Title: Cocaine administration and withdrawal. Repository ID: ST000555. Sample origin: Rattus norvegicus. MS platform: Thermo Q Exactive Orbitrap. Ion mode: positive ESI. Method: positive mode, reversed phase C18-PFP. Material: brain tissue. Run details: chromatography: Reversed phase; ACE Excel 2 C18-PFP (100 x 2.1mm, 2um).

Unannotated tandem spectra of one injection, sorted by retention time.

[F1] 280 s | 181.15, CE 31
[133.11]=5742
[134.12]=9999
[135.12]=2497
[148.98]=1976
[162.02]=418
[163.02]=657

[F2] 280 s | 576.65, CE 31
[317.75]=6064
[328.65]=8769
[329.63]=6982
[339.68]=7245
[345.80]=6757
[350.82]=6132
[354.71]=6469
[361.66]=9999
[372.48]=9154
[383.71]=8656

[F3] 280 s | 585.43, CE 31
[221.14]=5629
[314.66]=4831
[328.40]=7973
[339.58]=7987
[344.15]=6786
[350.84]=7109
[354.77]=9999
[372.28]=5351
[387.92]=4499
[416.28]=8036

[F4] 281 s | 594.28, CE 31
[221.12]=4917
[328.61]=5615
[339.80]=5620
[344.04]=5678
[350.71]=4670
[354.99]=5156
[361.66]=4594
[372.52]=9999
[387.90]=5156
[398.66]=4824

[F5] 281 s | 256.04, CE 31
[239.23]=9999

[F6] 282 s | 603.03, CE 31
[295.63]=6952
[306.77]=7773
[317.58]=7821
[328.66]=8178
[349.73]=6957
[354.88]=9999
[361.60]=6865
[372.41]=7807
[383.75]=7880
[402.07]=7294

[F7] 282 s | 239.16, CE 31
[133.13]=2411
[134.15]=424
[147.14]=9999
[148.11]=1803
[175.15]=9682
[176.24]=2215
[188.19]=588
[221.09]=2239
[222.23]=503

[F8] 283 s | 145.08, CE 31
[85.11]=9999
[86.10]=615
[99.08]=508
[103.14]=536
[127.01]=5966

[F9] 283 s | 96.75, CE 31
[55.17]=3237
[68.18]=525
[69.23]=9999
[79.08]=2463
[81.14]=414

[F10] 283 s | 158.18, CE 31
[102.09]=9999
[103.12]=480
[116.08]=422

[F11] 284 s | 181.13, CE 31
[133.15]=6303
[134.15]=9999
[135.11]=2256
[148.96]=1898
[162.02]=428
[163.07]=409

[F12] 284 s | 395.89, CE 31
[153.17]=8559
[212.11]=4375
[264.75]=2959
[349.13]=3874
[350.27]=9999
[351.23]=3862
[363.14]=4177
[367.20]=2900
[377.32]=9364
[378.39]=3213

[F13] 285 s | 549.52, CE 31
[372.27]=8730
[389.77]=7157
[398.61]=7021
[407.42]=9999
[408.44]=7465
[416.11]=8305
[433.56]=6064
[437.70]=6293
[452.51]=7314
[536.59]=8920

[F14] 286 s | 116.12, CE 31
[70.08]=9999
[84.05]=1175

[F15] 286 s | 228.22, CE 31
[95.18]=418
[97.19]=410
[109.13]=452
[151.25]=472
[175.25]=5722
[193.14]=9999
[209.15]=2063
[210.22]=4267
[211.13]=7084

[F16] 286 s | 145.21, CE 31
[85.14]=9999
[86.09]=647
[99.04]=445
[103.12]=502
[126.58]=441
[127.19]=4885

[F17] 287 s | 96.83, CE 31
[55.21]=4345
[67.08]=767
[69.13]=9999
[79.28]=2641

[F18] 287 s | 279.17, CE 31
[201.06]=9999
[202.04]=1067
[221.29]=510
[279.11]=959

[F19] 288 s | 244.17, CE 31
[226.23]=9999

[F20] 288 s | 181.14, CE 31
[133.13]=6201
[134.12]=9999
[135.12]=2390
[149.06]=2302
[162.00]=406
[163.06]=583

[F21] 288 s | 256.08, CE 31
[127.06]=2376
[182.51]=401
[183.13]=1324
[221.22]=431
[223.00]=1233
[237.13]=1095
[238.96]=9999

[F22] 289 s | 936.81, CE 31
[918.04]=9999

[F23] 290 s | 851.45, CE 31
[833.16]=1533
[834.66]=9999

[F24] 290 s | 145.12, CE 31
[85.10]=9999
[86.20]=590
[99.04]=471
[103.07]=473
[127.05]=5532

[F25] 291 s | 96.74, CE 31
[55.16]=9999
[67.10]=1099
[68.50]=3213
[69.11]=9223
[79.14]=4736
[96.94]=1318

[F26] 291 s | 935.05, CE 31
[916.42]=9999

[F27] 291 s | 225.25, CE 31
[100.10]=9999
[101.12]=501
[143.16]=661

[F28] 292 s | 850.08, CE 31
[833.24]=9999

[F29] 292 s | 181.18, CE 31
[132.34]=451
[133.12]=5673
[134.15]=9999
[135.11]=2356
[148.97]=1632
[163.05]=470

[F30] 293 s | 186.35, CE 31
[57.11]=7314
[71.06]=9999
[85.09]=6518
[110.15]=2044
[111.11]=683
[140.11]=668
[154.07]=843
[167.08]=1598
[168.30]=2329
[169.05]=3115

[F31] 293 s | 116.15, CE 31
[70.08]=9999
[84.13]=786

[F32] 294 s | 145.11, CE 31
[85.12]=9999
[86.18]=600
[99.05]=475
[103.17]=538
[127.05]=5829

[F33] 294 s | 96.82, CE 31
[55.14]=6659
[67.06]=538
[67.97]=721
[69.20]=9999
[78.11]=525
[79.14]=3115
[96.99]=861

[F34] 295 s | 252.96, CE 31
[133.16]=1780
[147.24]=1300
[161.22]=8715
[189.14]=6157
[221.04]=9999
[225.12]=875
[234.22]=705
[235.18]=2846
[238.38]=721
[239.02]=2641

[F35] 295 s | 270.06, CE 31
[251.14]=403
[253.09]=9999

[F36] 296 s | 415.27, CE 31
[342.28]=2036
[398.23]=9999
[399.27]=600

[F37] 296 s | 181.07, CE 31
[133.16]=6508
[134.14]=9999
[135.12]=2186
[149.01]=815
[162.07]=568
[163.06]=569

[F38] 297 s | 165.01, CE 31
[132.05]=676
[133.10]=9999

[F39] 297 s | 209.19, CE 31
[194.14]=9999
[195.18]=1084
[209.17]=6240

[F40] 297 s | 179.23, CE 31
[81.13]=2003
[95.12]=6220
[105.07]=1876
[109.10]=9999
[119.11]=3122
[121.11]=1765
[123.01]=3769
[133.17]=1507
[135.10]=1756
[161.16]=3325

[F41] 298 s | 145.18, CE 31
[85.12]=9999
[86.18]=612
[99.07]=576
[103.17]=483
[127.08]=6171

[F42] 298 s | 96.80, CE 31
[55.22]=9999
[69.15]=8051
[79.21]=4792

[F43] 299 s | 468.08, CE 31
[383.17]=1553
[392.48]=2700
[393.30]=9999
[394.30]=3610
[435.18]=2196
[436.42]=1867
[449.23]=3205
[450.25]=3950
[451.16]=9608
[458.59]=1869

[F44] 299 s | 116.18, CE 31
[70.08]=9999
[84.08]=787

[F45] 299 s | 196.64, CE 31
[137.08]=1683
[151.14]=3459
[154.07]=3000
[163.95]=6562
[165.05]=850
[167.05]=956
[168.04]=981
[169.21]=953
[178.07]=3237
[179.10]=9999

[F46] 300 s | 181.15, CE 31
[133.17]=6376
[134.16]=9999
[135.13]=2619
[148.96]=852
[162.07]=483
[163.07]=582

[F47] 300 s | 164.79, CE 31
[132.04]=882
[133.07]=9999

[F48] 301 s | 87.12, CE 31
[55.08]=6547
[57.17]=627
[69.09]=9999

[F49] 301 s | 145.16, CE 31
[85.13]=9999
[86.11]=626
[99.15]=483
[103.24]=430
[127.04]=5424

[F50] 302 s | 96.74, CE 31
[55.25]=9999
[57.20]=1319
[68.22]=1518
[69.14]=8905
[79.23]=2146

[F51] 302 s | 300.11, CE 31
[189.22]=426
[199.03]=428
[207.13]=451
[254.26]=475
[267.04]=973
[281.13]=1780
[282.41]=2702
[283.11]=9999

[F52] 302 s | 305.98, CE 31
[145.04]=652
[216.94]=455
[271.21]=826
[273.06]=839
[275.10]=417
[277.08]=427
[287.19]=1333
[288.85]=9999

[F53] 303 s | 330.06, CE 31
[295.09]=9999

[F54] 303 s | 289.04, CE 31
[118.14]=1153
[144.18]=1065
[242.01]=1467
[243.07]=2644
[256.24]=1733
[257.06]=3220
[261.22]=1028
[270.16]=9999
[271.19]=7114
[274.85]=1449

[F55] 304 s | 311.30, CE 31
[167.08]=2846
[264.99]=1576
[266.99]=2075
[268.16]=2253
[278.18]=2802
[279.21]=4836
[292.33]=3144
[293.25]=9999
[294.11]=2040
[311.33]=7265

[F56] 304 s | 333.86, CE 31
[209.07]=3044
[287.19]=5073
[289.00]=3540
[291.18]=3112
[301.07]=7851
[302.05]=3332
[303.07]=3318
[315.15]=9999
[316.13]=5312
[317.04]=5722

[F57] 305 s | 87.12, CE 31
[55.09]=9999
[57.17]=1231
[69.15]=8193

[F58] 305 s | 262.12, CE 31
[215.12]=2834
[217.11]=2827
[219.10]=3481
[229.12]=4614
[230.01]=3806
[233.10]=6244
[243.12]=9999
[244.11]=3745
[245.06]=6064
[262.18]=3288

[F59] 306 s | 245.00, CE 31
[227.10]=9999

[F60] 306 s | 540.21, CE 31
[481.15]=2167
[493.36]=2455
[496.37]=2690
[503.76]=2187
[507.28]=3003
[509.54]=2097
[521.12]=5175
[522.17]=4023
[523.13]=9999
[537.11]=1899

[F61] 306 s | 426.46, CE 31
[167.11]=2724
[241.15]=2739
[247.24]=7548
[255.20]=3718
[265.30]=9999
[269.25]=4746
[283.22]=6869
[297.14]=4648
[311.22]=3359
[367.19]=9970

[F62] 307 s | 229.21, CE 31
[109.11]=438
[154.32]=2152
[155.10]=9999
[172.98]=1175

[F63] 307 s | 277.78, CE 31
[201.19]=4279
[219.17]=3779
[221.16]=1451
[234.55]=2013
[235.19]=4328
[241.26]=3801
[244.89]=3759
[249.08]=1560
[259.14]=9999
[260.11]=3398

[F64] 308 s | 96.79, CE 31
[55.15]=7529
[69.05]=9999

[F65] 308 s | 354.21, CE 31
[103.09]=7118
[174.86]=9999
[336.14]=516
[336.83]=2381

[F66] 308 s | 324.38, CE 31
[100.13]=3850
[113.16]=1393
[221.27]=971
[262.30]=823
[280.25]=921
[287.29]=1918
[288.31]=2174
[305.29]=3252
[306.29]=9999
[307.39]=2143

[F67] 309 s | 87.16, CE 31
[55.06]=9999
[57.15]=843
[69.16]=6738

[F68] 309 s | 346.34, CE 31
[241.30]=2256
[242.32]=1337
[297.12]=4711
[311.00]=1262
[313.14]=2396
[315.18]=1153
[327.31]=2300
[328.21]=3996
[329.11]=9999
[336.84]=1233

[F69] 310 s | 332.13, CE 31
[297.08]=9999

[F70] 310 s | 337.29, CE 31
[197.07]=1847
[249.16]=1372
[263.20]=9999
[277.21]=1897
[301.21]=1422
[304.31]=2800
[305.06]=2702
[318.46]=1534
[319.18]=9042
[320.24]=4148

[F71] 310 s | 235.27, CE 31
[179.11]=9999
[180.16]=986

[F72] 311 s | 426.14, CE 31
[355.28]=1931
[373.12]=9999
[390.93]=1261

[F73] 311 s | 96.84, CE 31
[54.50]=584
[55.13]=2341
[69.11]=9999
[79.10]=471

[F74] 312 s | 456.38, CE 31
[277.15]=474
[295.11]=1950
[296.13]=462
[313.28]=567
[397.27]=9999
[398.35]=1763
[424.41]=586
[439.09]=2839

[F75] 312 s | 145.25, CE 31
[85.12]=9999
[86.09]=573
[99.18]=413
[103.11]=499
[127.05]=5458

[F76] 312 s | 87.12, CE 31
[55.07]=9999
[57.18]=815
[69.12]=6567

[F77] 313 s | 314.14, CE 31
[149.13]=488
[179.16]=1114
[187.22]=558
[205.06]=6918
[279.18]=2176
[281.08]=999
[284.94]=689
[295.17]=1009
[296.49]=1932
[297.13]=9999

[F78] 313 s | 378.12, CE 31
[144.98]=2820
[216.85]=1401
[289.00]=3427
[360.86]=9999

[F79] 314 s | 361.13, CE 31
[197.09]=2764
[315.33]=4787
[316.51]=2568
[317.34]=3367
[333.21]=3731
[341.29]=3545
[342.09]=4621
[343.07]=9999
[344.09]=2741
[361.30]=9307

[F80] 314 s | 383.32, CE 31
[212.24]=2126
[223.19]=1462
[292.28]=1525
[301.98]=1300
[308.42]=1708
[311.24]=3349
[336.28]=1793
[351.43]=2737
[365.16]=9999
[383.44]=9574

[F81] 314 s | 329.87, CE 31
[269.09]=4985
[283.11]=6761
[285.09]=5529
[286.02]=5426
[287.02]=7211
[299.05]=4388
[299.97]=6096
[300.95]=8710
[308.41]=7572
[311.24]=9999

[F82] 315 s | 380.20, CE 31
[144.96]=1124
[146.03]=619
[216.63]=669
[217.67]=552
[288.83]=682
[289.94]=2148
[361.87]=9999
[363.04]=566

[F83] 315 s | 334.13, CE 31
[279.11]=653
[287.12]=945
[291.09]=762
[299.09]=9999
[301.20]=746
[303.14]=1525
[305.08]=940
[315.18]=1225
[316.12]=902
[317.15]=2106

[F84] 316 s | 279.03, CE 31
[149.07]=2416
[204.84]=9999

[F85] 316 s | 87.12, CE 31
[55.09]=9999
[57.18]=669
[69.11]=6127

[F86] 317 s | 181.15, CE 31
[116.09]=981
[132.33]=642
[133.15]=6567
[134.13]=9999
[135.13]=2612
[149.13]=471
[162.05]=429
[163.04]=905

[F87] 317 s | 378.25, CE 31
[144.94]=2514
[216.64]=1434
[288.91]=3740
[360.89]=9999

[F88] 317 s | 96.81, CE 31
[55.17]=9999
[56.15]=2037
[66.85]=1110
[68.58]=2903
[69.21]=8842
[79.26]=632
[80.31]=1161

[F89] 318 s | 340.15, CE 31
[189.26]=999
[203.26]=457
[213.21]=2190
[231.17]=9999
[249.18]=687
[305.33]=1479
[323.16]=6215

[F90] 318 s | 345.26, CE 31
[144.09]=1299
[285.07]=1533
[298.31]=6132
[299.36]=1567
[309.19]=1191
[312.01]=1216
[313.09]=9999
[326.44]=1948
[327.20]=5976
[328.12]=1416

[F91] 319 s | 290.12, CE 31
[247.12]=404
[255.24]=614
[257.06]=903
[271.12]=1509
[272.49]=4511
[273.12]=9999
[280.76]=1699

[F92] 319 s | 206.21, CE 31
[191.16]=9999

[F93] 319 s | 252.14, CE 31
[206.10]=538
[222.99]=9999
[224.04]=762
[233.16]=1167
[234.21]=815

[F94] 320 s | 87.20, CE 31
[55.18]=9999
[57.15]=1462
[69.15]=8471

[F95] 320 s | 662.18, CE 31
[560.37]=612
[578.29]=7094
[608.27]=1311
[626.15]=4528
[644.13]=9999

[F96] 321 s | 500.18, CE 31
[359.27]=9999
[482.20]=565

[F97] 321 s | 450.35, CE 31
[145.03]=1887
[216.68]=1284
[288.95]=3855
[360.87]=922
[432.93]=9999

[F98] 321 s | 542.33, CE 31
[184.09]=3144
[524.34]=9999

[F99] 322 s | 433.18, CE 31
[145.05]=9999
[289.26]=4809
[325.68]=2253
[334.33]=2027
[390.00]=3386
[400.12]=3127
[401.27]=9750
[403.45]=2739
[414.54]=2114
[415.35]=2583

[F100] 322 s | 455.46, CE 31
[291.83]=2998
[313.14]=1219
[356.08]=5229
[360.09]=1610
[383.53]=5014
[436.10]=635
[436.95]=8593
[438.41]=9999
